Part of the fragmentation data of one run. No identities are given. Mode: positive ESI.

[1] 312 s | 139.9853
# MZ,Height
50.9182,5
57.9339,34
70.0640,6
98.9822,6
107.9135,5
112.0371,6
116.9696,100
122.0579,5

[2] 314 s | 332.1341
# MZ,Height
52.0450,3
70.0639,3
81.0683,3
91.0521,5
121.0988,3
139.1090,5
189.0417,4
191.0586,4
203.0570,7
203.1244,3
204.0654,8
205.0731,11
231.0515,12
231.0886,4
245.1033,33
259.1863,5
268.1384,9
288.1450,39
332.1337,100

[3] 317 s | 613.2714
# MZ,Height
79.0526,8
81.0681,8
105.0678,10
109.0989,9
119.0832,7
124.0732,10
126.0195,56
133.0989,8
135.1142,8
145.0985,13
147.1142,9
157.0980,14
159.1137,12
171.1135,8
180.0983,40
181.1022,15
190.0892,6
199.1441,15
208.0596,16
209.1287,14
225.1582,8
227.1384,11
227.1752,7
303.1652,9
319.2366,12
335.2304,7
337.2466,32
462.2582,100
475.3584,7
480.2694,51
498.2775,26
516.2831,19

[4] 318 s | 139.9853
# MZ,Height
57.9339,36
107.9248,4
112.0370,4
116.9697,100
122.0579,4

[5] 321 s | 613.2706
# MZ,Height
79.0526,7
81.0683,13
93.0679,11
95.0838,9
107.0836,8
119.0832,10
121.0988,6
124.0733,9
126.0198,66
133.0990,9
145.0981,11
147.1145,10
157.0983,16
159.1134,12
171.1136,8
180.0986,75
181.1022,37
182.1055,5
185.1292,7
195.9070,6
199.1442,10
208.0600,11
209.1285,17
211.1422,7
213.1596,6
223.1418,6
227.1379,14
227.1753,8
304.1680,12
319.2365,23
337.2445,31
390.6660,6
462.2589,100
480.2682,64
498.2787,35
516.2895,14

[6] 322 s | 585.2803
# MZ,Height
58.9805,2
70.0638,33
74.0585,5
86.0947,5
103.0522,5
113.1507,3
116.0684,85
120.0785,100
140.0680,3
154.0832,13
164.0672,4
166.0831,9
182.0777,36
251.1338,8
261.9535,3
263.1336,34
295.1593,29
300.8997,3
300.9346,3
323.1539,24
341.1784,5
442.2258,4
470.2189,7

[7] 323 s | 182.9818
# MZ,Height
56.9414,29
59.9292,4
67.0530,4
72.9357,37
74.9512,5
81.0685,4
89.9382,3
90.9459,17
95.0835,2
97.9670,6
99.9459,3
112.9538,3
113.9616,100
118.9406,3
118.9651,15
130.9641,4
131.9719,48
141.9560,19
141.9808,4
148.9739,5
150.9532,2
159.9660,24

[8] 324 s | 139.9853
# MZ,Height
57.9339,33
84.8984,4
91.0774,4
98.9821,6
112.0370,5
116.9697,100

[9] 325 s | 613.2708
# MZ,Height
55.0534,6
81.0682,10
95.0840,8
107.0836,12
119.0834,10
121.0988,6
126.0195,79
131.0833,7
133.0988,11
143.0826,6
145.0984,10
147.1142,7
157.0984,10
159.1138,15
169.0983,8
171.1138,7
180.0982,16
181.1020,7
183.1129,7
185.1291,10
199.1449,12
208.0598,14
209.1288,18
211.1444,9
213.1596,10
225.1598,5
227.1384,14
227.1756,7
229.1547,6
319.2358,21
337.2460,45
462.2581,100
480.2683,62
498.2774,38
516.2882,18
533.3171,6

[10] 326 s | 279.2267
# MZ,Height
55.0535,2
67.0531,8
69.0686,3
79.0527,3
81.0683,10
93.0682,4
95.0474,3
95.0837,8
107.0834,3
109.0991,4
121.0989,2
149.0204,2
171.0328,3
173.0482,14
201.0425,50
219.0527,100
261.2168,3
279.2261,12

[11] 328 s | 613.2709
# MZ,Height
55.0534,5
79.0526,6
81.0684,8
93.0682,5
95.0838,9
105.0681,5
107.0836,9
109.0992,6
119.0832,9
126.0196,73
131.0830,9
133.0986,7
143.0823,5
145.0984,11
147.1144,6
157.0984,12
159.1143,12
171.1136,7
180.0984,11
183.1137,8
185.1293,9
199.1445,11
201.1604,5
208.0594,16
209.1286,22
211.1439,5
213.1593,10
227.1386,17
227.1749,7
319.2366,19
337.2455,36
462.2581,100
480.2677,60
498.2787,45
516.2871,20
533.3109,6

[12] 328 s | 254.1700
# MZ,Height
57.0690,42
59.0484,3
81.0684,4
83.0836,4
87.0424,6
95.0836,12
107.0830,6
109.0991,36
111.0783,7
119.0832,5
125.0936,7
135.0781,19
135.1145,6
137.0937,17
139.0724,15
140.1228,4
145.8241,4
149.1299,20
151.1453,16
167.1399,13
177.1240,17
180.0985,12
193.1542,18
195.1341,100
219.1345,8
236.1597,5
237.1440,13
254.1704,47

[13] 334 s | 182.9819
# MZ,Height
56.9414,34
57.0691,2
67.0528,3
71.0476,3
72.9357,39
74.9516,3
81.0684,4
88.9304,3
90.9459,15
95.0837,3
97.9669,8
99.0420,3
113.9615,100
118.9408,3
118.9651,17
123.0778,4
130.9638,3
131.9718,42
137.0936,4
141.9560,15
141.9809,7
148.9743,6
159.9662,26

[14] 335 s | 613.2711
# MZ,Height
55.0534,6
81.0683,9
91.0523,5
93.0681,7
95.0836,9
105.0680,10
107.0836,9
119.0832,9
121.0991,5
126.0196,64
131.0831,7
133.0985,8
143.0826,6
145.0986,7
147.1138,7
157.0988,11
159.1136,13
169.0982,5
171.1131,7
183.1129,7
185.1292,7
197.1293,5
199.1449,11
208.0601,15
209.1285,23
211.1445,5
213.1589,12
227.1390,15
227.1748,8
319.2358,17
337.2454,35
462.2581,100
480.2683,59
498.2788,47
516.2887,22
533.3140,5

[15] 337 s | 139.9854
# MZ,Height
53.9633,4
57.9339,30
69.9681,4
75.9124,5
86.0055,5
116.9697,100

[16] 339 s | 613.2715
# MZ,Height
55.0534,5
81.0681,7
85.0632,5
91.0524,7
93.0680,8
95.0837,8
105.0678,8
107.0834,7
109.0993,5
119.0831,8
121.0988,4
126.0195,62
131.0830,6
133.0985,8
143.0826,6
145.0985,7
157.0981,9
159.1141,10
169.0979,6
171.1133,8
185.1290,9
187.1440,5
199.1440,12
208.0600,17
209.1287,22
211.1440,6
213.1595,10
227.1384,16
227.1745,10
241.1904,5
319.2349,16
337.2454,35
462.2584,100
480.2680,57
498.2781,46
516.2881,23

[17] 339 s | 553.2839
# MZ,Height
55.0535,2
57.0326,2
58.0643,4
59.0720,3
60.0798,17
67.0530,10
69.0689,2
79.0528,11
81.0683,6
84.0430,3
84.0791,8
85.0268,100
91.0524,12
93.0681,9
95.0835,4
105.0679,7
107.0836,5
117.0677,8
119.0835,5
122.0247,7
130.0472,3
130.0839,9
131.0834,6
133.0988,3
144.0993,9
145.0984,3
274.1068,2
331.1823,3
344.2845,2
344.3244,2
553.2838,92

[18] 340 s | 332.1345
# MZ,Height
67.0529,4
81.0682,5
95.0837,7
97.0994,4
105.0678,4
121.0986,9
123.9481,4
146.8556,4
203.0578,7
203.1245,7
204.0645,9
205.0724,8
231.0512,21
231.0872,5
239.9679,4
245.1037,32
281.3478,4
288.1448,40
332.1338,100

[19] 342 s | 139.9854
# MZ,Height
57.9340,25
61.0005,5
64.9536,4
116.9697,100

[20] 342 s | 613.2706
# MZ,Height
79.0527,5
81.0683,10
93.0681,8
95.0836,8
105.0681,9
107.0834,9
109.0988,6
119.0832,8
121.0987,5
126.0195,68
131.0828,6
133.0988,6
135.1141,5
145.0984,14
147.1137,5
157.0983,11
159.1140,11
171.1133,7
183.1133,6
185.1288,9
197.1290,5
199.1446,13
208.0594,14
209.1283,24
211.1438,7
213.1595,11
225.1593,6
227.1384,17
227.1745,10
241.1904,6
319.2366,16
337.2455,35
462.2584,100
480.2681,57
498.2790,42
516.2878,18

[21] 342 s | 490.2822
# MZ,Height
69.0687,5
70.0637,8
86.0947,100
107.0833,3
116.0683,23
229.1499,5
234.1439,16
262.1379,14
375.2222,2
399.1952,2

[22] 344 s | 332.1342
# MZ,Height
53.9582,4
67.0531,5
69.0687,5
81.0684,5
121.0984,5
189.0782,4
203.0574,11
203.1226,7
204.0639,4
205.0737,13
231.0516,13
245.1035,34
259.1844,5
268.1394,7
288.1448,46
332.1341,100

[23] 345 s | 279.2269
# MZ,Height
67.0531,6
81.0683,7
95.0473,3
95.0836,5
173.0481,14
183.0320,2
201.0425,47
219.0526,100
279.2257,7

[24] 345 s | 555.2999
# MZ,Height
55.0533,3
57.0327,3
58.0643,3
59.0721,4
60.0798,14
67.0529,6
69.0687,3
76.0200,3
79.0528,6
81.0684,7
84.0791,10
85.0268,100
91.0526,11
93.0681,6
95.0837,5
105.0679,9
107.0834,3
119.0833,9
122.0247,7
130.0474,2
130.0838,7
133.0621,2
133.0987,7
144.0990,9
164.0345,3
189.1597,2
203.1759,2
274.1052,2
333.1998,6
378.2579,2
555.2991,99

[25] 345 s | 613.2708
# MZ,Height
79.0529,6
81.0684,9
91.0523,4
93.0681,8
95.0836,6
105.0679,11
107.0834,11
109.0990,5
119.0836,11
126.0196,67
131.0827,5
133.0986,6
143.0827,6
145.0988,11
147.1140,6
157.0984,9
159.1136,11
169.0982,5
171.1133,8
183.1129,4
185.1287,10
187.1447,6
199.1435,13
208.0594,14
209.1284,23
211.1440,5
213.1588,12
227.1394,15
227.1750,6
241.1915,5
319.2362,22
337.2460,33
462.2584,100
480.2682,60
498.2785,45
516.2884,18

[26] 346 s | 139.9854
# MZ,Height
53.0377,3
57.9340,30
62.9931,3
98.0585,3
98.9824,4
116.9698,100
138.0103,3

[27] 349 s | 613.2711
# MZ,Height
55.0534,5
81.0684,7
93.0681,6
95.0836,7
105.0678,6
107.0835,8
119.0836,9
121.0989,5
126.0196,56
131.0828,6
133.0985,7
143.0828,5
145.0983,7
147.1141,4
157.0982,10
159.1142,11
171.1138,6
183.1133,5
185.1286,8
197.1292,4
199.1445,12
208.0605,11
209.1285,18
213.1597,11
225.1599,4
227.1382,14
227.1752,8
229.1538,4
241.1908,4
319.2360,19
337.2452,31
462.2579,100
480.2685,51
498.2784,42
516.2886,15
533.3162,4

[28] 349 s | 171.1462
# MZ,Height
55.0534,24
72.0430,100
83.0841,24
89.0693,76
171.1459,82

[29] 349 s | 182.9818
# MZ,Height
56.9414,32
59.9293,3
67.0530,3
72.9357,38
74.9514,3
81.0682,5
88.9302,3
89.9381,3
90.9459,21
95.0837,4
97.9670,8
113.9616,100
118.9408,3
118.9653,23
130.9640,4
131.9718,47
138.9800,2
139.9845,3
141.9562,14
141.9807,4
146.8699,2
148.9741,4
150.9549,3
159.9662,24
165.1938,3
166.9355,3

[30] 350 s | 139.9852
# MZ,Height
57.9340,24
98.9822,4
116.9697,100
139.9852,4

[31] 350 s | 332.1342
# MZ,Height
56.0408,3
139.8507,4
203.0579,10
204.0653,10
205.0731,14
231.0520,18
231.0881,11
245.1033,42
288.1447,39
332.1337,100

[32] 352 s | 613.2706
# MZ,Height
55.0535,4
81.0684,11
91.0526,5
93.0681,7
95.0836,11
105.0678,9
107.0836,10
109.0992,6
119.0835,13
121.0989,4
126.0196,71
131.0831,7
133.0985,8
143.0828,6
145.0986,10
157.0981,8
159.1134,10
171.1138,11
183.1137,7
185.1296,8
197.1290,6
199.1438,12
208.0597,13
209.1287,24
211.1445,7
213.1592,11
225.1595,6
227.1390,18
227.1749,9
241.1918,5
319.2360,22
337.2458,31
462.2577,100
480.2681,57
498.2786,45
516.2883,18

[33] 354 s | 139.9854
# MZ,Height
57.9339,31
66.9673,4
98.9824,5
116.9698,100

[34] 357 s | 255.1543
# MZ,Height
57.0690,26
59.0482,4
67.0531,4
69.0689,2
81.0684,3
83.0840,4
91.0528,2
93.0683,3
95.0837,10
105.0315,9
107.0837,9
109.0992,25
111.0783,9
119.0836,2
121.0988,3
123.0784,2
123.1147,3
125.0936,7
135.0780,7
135.1144,2
137.0937,9
139.0728,12
149.1297,16
151.1453,12
167.1399,9
175.1450,3
177.1240,2
191.1394,4
193.1556,3
195.1344,100
209.0921,8
237.1439,5
255.1538,20

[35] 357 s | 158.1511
# MZ,Height
57.0691,24
95.0838,6
102.0895,40
104.9965,2
128.0683,10
158.1509,100

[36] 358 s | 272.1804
# MZ,Height
57.0690,14
67.0531,2
83.0839,3
95.0838,6
107.0835,4
109.0992,25
111.0785,4
123.1142,2
125.0938,4
135.0779,5
135.1143,2
137.0937,6
139.0729,12
149.1297,11
151.1087,3
151.1451,11
167.1399,9
191.1393,3
195.1344,100
254.2431,3
255.1541,89

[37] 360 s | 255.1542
# MZ,Height
55.0535,2
57.0690,19
59.0482,3
67.0530,3
69.0684,2
81.0683,5
83.0839,5
91.0525,2
93.0682,3
95.0837,10
105.0315,20
105.0678,2
107.0836,6
109.0992,25
111.0784,8
121.0990,2
123.0782,2
123.1147,4
125.0938,8
135.0776,6
135.1144,4
137.0934,9
139.0730,12
149.1297,11
151.1453,12
153.0875,4
167.1398,10
177.1247,2
191.1392,4
193.1553,5
195.1343,100
209.0918,15
237.1439,3
237.1795,2
255.1537,20

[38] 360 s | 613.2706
# MZ,Height
55.0534,6
81.0683,7
85.0631,5
91.0522,5
93.0683,5
95.0838,8
105.0678,8
107.0838,12
119.0831,9
126.0196,72
131.0831,7
133.0987,5
143.0830,6
145.0986,13
147.1142,6
157.0981,10
159.1136,12
161.1296,6
171.1136,8
173.1293,6
183.1132,6
185.1291,12
199.1443,12
208.0598,14
209.1284,23
211.1443,7
213.1603,11
225.1597,7
227.1392,16
227.1750,9
319.2352,20
337.2459,35
462.2578,100
480.2688,57
498.2788,48
516.2907,18

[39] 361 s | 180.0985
# MZ,Height
54.9477,1
69.0435,1
79.0527,1
90.1015,1
91.0523,1
93.0681,1
100.8926,1
106.0630,1
107.0710,3
108.0788,1
110.0944,5
112.0481,1
120.0785,30
121.0863,32
122.0934,1
131.9717,1
134.0938,6
135.1020,1
136.1098,4
138.0888,17
162.0880,7
180.0985,100

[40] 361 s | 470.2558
# MZ,Height
50.0808,2
55.0534,18
83.0839,27
85.0172,2
96.0786,4
105.0067,2
108.0785,5
120.0779,3
122.0942,11
124.0733,10
126.0888,14
132.0776,3
134.0938,4
137.9534,2
138.0884,3
152.0674,8
160.0722,3
166.0832,34
178.0825,8
180.0985,14
212.1259,4
213.1341,7
225.1337,5
271.1372,5
285.1547,12
344.1649,8
345.1736,69
470.2549,100

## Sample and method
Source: Mus musculus
Instrument: Q Exactive
Strain: C57BL/6J
Method: Q Exactive
Material: feces
Title: Hyperglycemic Gut Antibiotic Resilience
